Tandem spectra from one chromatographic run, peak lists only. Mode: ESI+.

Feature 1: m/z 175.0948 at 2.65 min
175.092/100; 163.042/9; 158.083/8; 157.088/19; 139.070/10; 131.101/6
129.093/14; 129.054/10; 121.069/7

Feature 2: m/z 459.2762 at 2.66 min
459.274/100; 415.279/12; 415.203/13; 327.206/16; 323.151/10; 309.184/11
249.077/12; 233.067/11; 221.141/18; 181.048/13; 177.106/21; 134.075/12
133.085/32; 89.056/22

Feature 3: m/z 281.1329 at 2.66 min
281.132/100; 276.977/16; 275.118/16; 265.249/29; 264.241/19; 263.235/20
262.215/11; 213.180/13; 201.004/17; 195.063/13; 163.067/16; 138.869/12
105.032/16; 93.072/10

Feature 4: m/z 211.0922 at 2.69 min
211.094/12; 165.091/8; 150.063/9; 149.138/4; 149.059/100; 127.068/12
105.966/3; 105.026/22; 101.062/7; 97.064/7; 95.081/15

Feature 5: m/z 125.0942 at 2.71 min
125.094/100; 97.094/15; 84.957/15

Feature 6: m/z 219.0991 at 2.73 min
219.099/100; 201.090/9; 189.085/29; 186.065/9; 183.095/8; 175.068/17
174.075/8; 174.061/10; 169.060/10; 164.068/6; 159.032/6; 157.054/8
151.075/8; 141.074/11

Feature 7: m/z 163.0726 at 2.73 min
163.074/100; 105.033/47

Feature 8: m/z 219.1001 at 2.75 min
215.027/55; 202.085/75; 201.107/75; 201.084/55; 196.975/40; 190.084/100
189.101/70; 187.042/61; 178.990/53; 175.068/52; 174.065/64; 169.070/74
165.075/48; 142.080/43

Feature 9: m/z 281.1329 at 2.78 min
281.132/100; 265.240/5; 247.133/10; 245.133/5; 225.092/6; 205.208/5
205.116/5; 191.174/6; 181.149/5; 167.074/5; 165.090/8; 139.074/7
108.045/8; 97.042/5

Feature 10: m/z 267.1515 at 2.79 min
267.155/100; 251.236/2; 251.127/3; 250.115/3; 249.113/20; 249.000/3
245.022/3; 240.035/2; 219.066/2; 216.973/2; 204.073/2; 203.027/3
161.084/3; 145.076/2

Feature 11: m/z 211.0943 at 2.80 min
211.092/50; 194.126/10; 193.078/5; 184.053/17; 175.070/11; 150.069/22
149.054/100; 149.006/21; 147.110/15; 105.036/30; 105.009/20; 97.960/6

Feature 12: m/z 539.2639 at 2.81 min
539.270/100; 481.250/21; 480.652/17; 367.194/15; 337.080/20; 318.220/14
295.151/20; 293.094/14; 269.070/14; 251.088/18; 222.082/14; 197.082/15
181.047/20; 167.081/15

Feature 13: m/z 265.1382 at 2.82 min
249.108/100; 234.085/9; 204.076/16; 190.035/6; 189.083/17; 189.045/6
179.038/8; 172.048/6; 171.095/6; 161.097/6; 157.062/11; 143.092/7
128.061/6; 92.050/6

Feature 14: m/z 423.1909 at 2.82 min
405.192/19; 387.163/23; 355.160/10; 249.112/11; 233.106/11; 233.068/8
227.090/22; 205.079/10; 204.077/16; 193.074/22; 181.063/17; 168.076/9
167.069/100; 163.073/18

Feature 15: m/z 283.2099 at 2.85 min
283.213/100; 265.057/25; 253.128/13; 221.084/15; 207.091/13; 194.094/14
181.037/15; 163.079/14; 135.042/13; 123.045/30; 123.019/14; 115.076/15
112.086/47; 97.099/18

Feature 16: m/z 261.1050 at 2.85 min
244.132/87; 243.126/98; 225.154/98; 195.105/100; 189.123/72; 189.080/63
185.039/37; 183.132/72; 183.106/70; 183.078/70; 150.054/100; 97.026/30
83.085/92

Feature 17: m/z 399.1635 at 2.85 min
397.166/24; 252.127/18; 251.127/100; 251.092/23; 240.064/15; 239.086/13
233.114/49; 233.084/16; 219.103/29; 202.071/18; 201.100/21; 181.060/12
175.075/12; 173.095/32

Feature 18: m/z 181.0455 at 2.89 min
181.048/100; 171.052/20; 163.071/4; 141.959/9; 138.026/14; 110.038/9
100.005/6

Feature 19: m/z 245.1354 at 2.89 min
245.133/100; 229.101/29; 228.123/21; 227.125/16; 211.139/14; 199.073/17
190.110/16; 189.100/21; 171.095/16; 153.087/12; 125.089/30; 116.101/24
105.062/19; 97.099/37

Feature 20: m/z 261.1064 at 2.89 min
245.128/100; 245.099/31; 243.127/49; 242.168/37; 227.170/67; 227.148/46
227.112/40; 209.159/49; 208.143/34; 196.080/31; 191.149/51; 189.117/45
148.052/34; 110.100/41

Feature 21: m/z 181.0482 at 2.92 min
181.047/100; 171.055/8; 170.979/10; 142.026/10; 107.134/3

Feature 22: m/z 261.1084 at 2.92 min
227.166/100; 225.134/20; 225.104/18; 225.091/18; 215.091/17; 209.149/34
197.106/23; 187.074/20; 151.101/23; 143.101/20; 127.114/17; 127.057/17
99.083/24; 93.062/17

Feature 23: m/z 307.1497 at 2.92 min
307.148/100; 289.145/13; 283.052/15; 239.143/14; 227.177/12; 226.009/13
205.080/17; 181.050/21; 167.063/18; 163.041/15; 145.050/16; 125.095/14
109.031/13; 97.017/12

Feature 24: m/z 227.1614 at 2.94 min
227.160/69; 209.155/52; 193.128/26; 191.125/39; 191.087/23; 166.934/22
153.073/19; 152.072/23; 151.100/29; 149.064/26; 129.124/25; 127.108/100
109.096/21; 93.058/18

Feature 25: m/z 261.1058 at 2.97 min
245.134/82; 243.125/34; 233.065/34; 227.162/38; 227.132/50; 227.085/26
209.151/100; 201.116/41; 189.094/24; 183.110/31; 149.056/24; 135.079/29
123.105/37; 99.083/23

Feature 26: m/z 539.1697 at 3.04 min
539.170/100; 477.168/22; 437.096/13; 395.135/14; 394.113/16; 337.101/25
329.080/17; 309.149/14; 288.091/13; 237.132/13; 224.142/24; 216.975/12
177.060/14; 90.041/16

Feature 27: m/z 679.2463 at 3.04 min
431.935/2; 367.210/4; 367.146/5; 366.136/16; 366.079/4; 366.051/3
365.130/100; 363.134/3; 339.101/2; 338.096/7; 338.048/3; 337.103/46
247.092/2; 233.078/2

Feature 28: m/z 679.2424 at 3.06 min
367.190/5; 367.139/4; 366.132/24; 366.082/3; 365.187/2; 365.131/100
341.167/2; 338.107/3; 337.169/3; 337.100/58; 309.068/2; 285.055/2
243.088/3; 207.066/2

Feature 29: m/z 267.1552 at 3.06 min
267.154/100; 265.090/7; 263.077/6; 251.138/8; 249.109/9; 247.065/6
232.126/9; 218.081/7; 209.120/15; 191.108/7; 173.094/7; 171.076/7
146.095/7; 143.104/8

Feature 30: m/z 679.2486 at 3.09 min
677.253/3; 677.212/4; 489.199/5; 375.161/4; 366.137/27; 365.130/100
345.131/9; 338.109/9; 337.101/49; 337.060/11; 301.080/5; 221.136/5
177.108/5; 133.072/5

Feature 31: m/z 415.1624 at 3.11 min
415.156/100; 413.059/10; 379.204/9; 290.143/10; 263.078/59; 253.137/10
245.064/31; 230.110/10; 227.059/20; 226.109/15; 221.054/11; 211.087/18
205.159/9; 192.090/14

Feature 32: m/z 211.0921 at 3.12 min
211.090/100; 209.111/2; 193.087/2; 191.124/1; 167.048/2; 162.006/3
151.146/2; 150.055/3; 149.058/18; 149.037/6; 123.118/2; 111.107/2
105.033/11; 99.077/2

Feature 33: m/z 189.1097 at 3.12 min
189.110/100; 171.098/21; 171.050/7; 170.146/5; 153.092/9; 153.050/5
143.087/6; 126.082/6; 125.095/24; 105.069/7; 101.091/6; 97.096/12
93.064/8

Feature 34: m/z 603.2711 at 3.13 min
453.275/29; 377.094/25; 366.086/24; 365.134/100; 343.079/23; 337.102/72
335.189/24; 319.113/29; 307.145/83; 276.097/28; 275.044/25; 263.091/27
255.071/45; 207.074/41

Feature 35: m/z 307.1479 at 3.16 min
307.145/100; 305.153/9; 304.346/3; 225.002/9; 219.078/7; 205.080/7
201.005/5; 191.154/7; 189.031/4; 178.134/4; 163.060/5; 119.080/9
115.072/9

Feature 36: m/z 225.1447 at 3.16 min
225.145/100; 223.067/14; 209.132/15; 207.142/80; 207.054/10; 181.056/19
167.111/8; 145.125/13; 133.091/7; 133.056/12; 127.113/29; 107.041/16
99.042/18; 95.044/14

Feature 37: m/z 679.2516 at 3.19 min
367.217/2; 367.152/4; 367.103/3; 366.135/28; 365.211/4; 365.135/100
363.142/3; 341.131/2; 338.109/11; 337.157/4; 337.098/63; 315.093/2
194.075/3; 155.061/2

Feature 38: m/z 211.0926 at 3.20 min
211.095/80; 192.098/20; 175.105/20; 171.075/13; 167.109/19; 160.988/12
149.060/100; 105.032/39

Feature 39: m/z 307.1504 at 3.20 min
307.149/100; 305.272/15; 305.140/14; 305.101/15; 291.177/17; 285.100/15
275.084/18; 269.127/17; 267.149/23; 259.113/16; 247.122/14; 229.046/19
222.092/18; 145.107/19

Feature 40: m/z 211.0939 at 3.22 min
211.091/73; 196.215/8; 196.034/5; 195.124/22; 150.062/14; 150.034/22
149.058/81; 149.006/22; 135.084/12; 133.100/26; 111.048/25; 106.037/16
105.029/100; 84.934/21

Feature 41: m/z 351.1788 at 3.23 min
351.179/100; 349.196/18; 333.294/9; 333.191/10; 331.262/10; 278.178/9
257.075/11; 237.110/8; 207.067/10; 205.071/9; 182.073/9; 153.053/9
135.117/11; 105.029/9

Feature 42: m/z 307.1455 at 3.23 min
307.148/100; 291.116/13; 284.050/11; 215.143/10; 201.014/10; 189.078/15
187.151/11; 187.124/13; 182.112/12; 153.090/13; 149.091/9; 107.042/13
101.056/10; 99.044/13

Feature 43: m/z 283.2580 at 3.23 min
268.045/67; 265.142/77; 261.052/67; 253.090/73; 244.053/70; 241.215/82
210.182/100; 199.168/70; 185.148/68; 181.128/62; 159.113/82; 139.107/68
133.962/69; 127.115/68

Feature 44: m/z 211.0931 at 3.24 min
211.093/100; 195.166/13; 194.148/11; 193.121/18; 163.067/11; 160.979/13
155.069/14; 153.040/12; 149.058/99; 127.037/17; 107.075/13; 105.033/45
105.009/11; 99.043/10

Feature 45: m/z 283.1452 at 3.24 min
265.212/70; 264.105/71; 249.181/74; 241.215/84; 213.152/87; 206.149/77
196.165/96; 193.119/73; 177.163/78; 171.141/82; 163.048/71; 155.031/100
154.128/82; 117.091/74

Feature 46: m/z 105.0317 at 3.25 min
105.488/2; 105.068/12; 105.029/100

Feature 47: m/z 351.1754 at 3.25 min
351.172/100; 349.261/16; 349.202/17; 349.167/38; 333.204/23; 303.141/18
267.071/28; 237.113/21; 234.106/16; 233.064/18; 233.023/15; 219.011/31
189.119/17; 99.041/32

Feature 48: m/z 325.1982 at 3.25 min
325.194/100; 317.033/15; 303.297/17; 291.169/13; 291.008/12; 280.205/12
263.021/15; 247.092/13; 188.011/16; 183.045/14; 182.054/19; 181.047/47
170.979/12; 113.063/12

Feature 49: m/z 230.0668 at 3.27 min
225.057/20; 215.017/58; 212.100/37; 211.136/13; 197.005/51; 179.001/13
163.020/17; 160.986/32; 150.061/24; 149.057/43; 149.032/13; 145.001/12
106.036/15; 105.031/100

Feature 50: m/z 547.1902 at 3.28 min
343.103/4; 339.111/5; 338.104/19; 337.100/100; 336.978/2; 335.177/1
234.075/2; 233.076/18; 220.034/2; 185.076/2; 183.054/2; 182.051/3
181.046/18; 180.991/1

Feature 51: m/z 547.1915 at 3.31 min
339.138/1; 339.089/2; 338.107/23; 337.193/1; 337.101/100; 331.108/1
234.066/1; 233.074/17; 181.048/2; 127.039/1

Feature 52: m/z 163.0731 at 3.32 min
163.073/100; 141.975/14; 131.048/10; 105.031/53

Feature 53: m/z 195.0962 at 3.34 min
195.096/100; 151.038/5; 149.097/6

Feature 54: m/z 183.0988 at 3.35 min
183.099/100; 165.097/20; 159.961/8; 155.054/15; 143.090/13; 141.932/8
140.973/6; 139.109/15; 81.069/14

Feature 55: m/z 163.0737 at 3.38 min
163.073/100; 105.032/23

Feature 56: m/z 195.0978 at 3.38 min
195.097/100; 188.992/4; 166.079/12; 161.061/13; 159.062/18; 134.055/13
119.018/21; 94.074/18

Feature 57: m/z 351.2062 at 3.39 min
351.210/100; 349.164/17; 332.178/11; 307.195/9; 273.051/12; 261.139/12
257.130/10; 235.088/18; 233.089/10; 211.099/10; 191.104/12; 185.118/10
167.070/11; 95.081/10

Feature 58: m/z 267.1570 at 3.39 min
267.154/100; 250.132/12; 250.087/8; 249.109/8; 233.109/13; 233.075/11
232.106/9; 230.139/13; 215.039/16; 205.107/8; 191.106/14; 181.126/15
178.016/11; 167.097/10

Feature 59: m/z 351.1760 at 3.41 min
349.176/81; 326.126/29; 318.088/26; 317.146/30; 293.076/24; 289.006/29
277.106/42; 267.146/24; 236.097/35; 235.089/100; 222.997/30; 221.122/24
199.106/24; 113.062/28

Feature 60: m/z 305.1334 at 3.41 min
305.131/100; 287.159/7; 286.056/7; 247.081/7; 234.160/8; 230.098/7
181.046/7; 177.116/10; 167.075/10; 165.102/8; 156.117/8; 151.112/13
100.052/11; 95.084/14

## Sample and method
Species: Homo sapiens
Acquired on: maXis
Extract: 80% methanol
Material: skin swab
Clinical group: deceased
Method: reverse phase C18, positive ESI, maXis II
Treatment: decomposition of donor body outdoors
Title: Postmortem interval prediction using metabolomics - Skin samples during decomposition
